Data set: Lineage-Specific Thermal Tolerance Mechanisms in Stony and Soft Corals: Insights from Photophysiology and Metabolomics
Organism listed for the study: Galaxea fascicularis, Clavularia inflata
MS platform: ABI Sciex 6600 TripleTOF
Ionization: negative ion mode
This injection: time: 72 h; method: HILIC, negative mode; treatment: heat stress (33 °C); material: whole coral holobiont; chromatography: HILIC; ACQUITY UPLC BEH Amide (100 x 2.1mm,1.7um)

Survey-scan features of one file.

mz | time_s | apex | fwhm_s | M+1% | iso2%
512.331 | 196 | 1.6e4 | 4 | 29 | -
652.365 | 196 | 1.3e4 | 5 | 40 | -
560.297 | 196 | 6.2e3 | 10 | 35 | -
468.270 | 196 | 3.2e3 | 4 | - | -
678.273 | 196 | 3.0e3 | 4 | 40 | 27
536.263 | 196 | 2.9e3 | 4 | - | -
877.597 | 196 | 2.5e3 | 3 | - | -
657.492 | 196 | 2.6e4 | 4 | 34 | 10
520.289 | 196 | 1.3e4 | 4 | 29 | 14
580.305 | 196 | 1.3e4 | 4 | 37 | 22
596.283 | 196 | 1.1e4 | 4 | 26 | -
662.296 | 196 | 2.7e3 | 5 | 48 | 33
436.905 | 196 | 2.0e3 | 4 | - | -
642.338 | 197 | 1.9e3 | 4 | - | -
424.244 | 197 | 1.8e3 | 3 | - | -
226.082 | 197 | 2.9e3 | 6 | - | -
394.979 | 197 | 1.7e3 | 34 | - | -
176.971 | 198 | 2.3e3 | 37 | - | -
243.194 | 198 | 1.9e3 | 4 | - | -
299.004 | 199 | 2.7e3 | 48 | - | -
532.264 | 199 | 2.3e3 | 5 | - | -
608.314 | 199 | 2.2e3 | 4 | 31 | -
241.179 | 200 | 2.7e3 | 6 | - | -
544.300 | 200 | 2.5e3 | 4 | 19 | -
598.286 | 200 | 2.0e3 | 9 | - | -
441.013 | 200 | 1.7e3 | 45 | - | -
199.169 | 200 | 1.5e3 | 40 | - | -
503.020 | 200 | 1.4e3 | 36 | - | -
590.327 | 200 | 1.4e3 | 4 | - | -
606.304 | 201 | 2.9e3 | 5 | - | -
236.991 | 202 | 1.2e4 | 50 | 25 | 20
318.991 | 202 | 4.0e3 | 23 | - | -
378.998 | 202 | 2.2e3 | 45 | - | -
261.025 | 202 | 1.8e3 | 12 | - | -
334.961 | 202 | 1.7e3 | 26 | - | -
229.179 | 203 | 6.9e3 | 4 | 19 | -
252.968 | 203 | 1.8e3 | 6 | - | -
94.981 | 203 | 1.7e3 | 4 | - | -
180.032 | 203 | 1.7e3 | 5 | - | -
122.024 | 204 | 1.2e4 | 3 | 5 | -
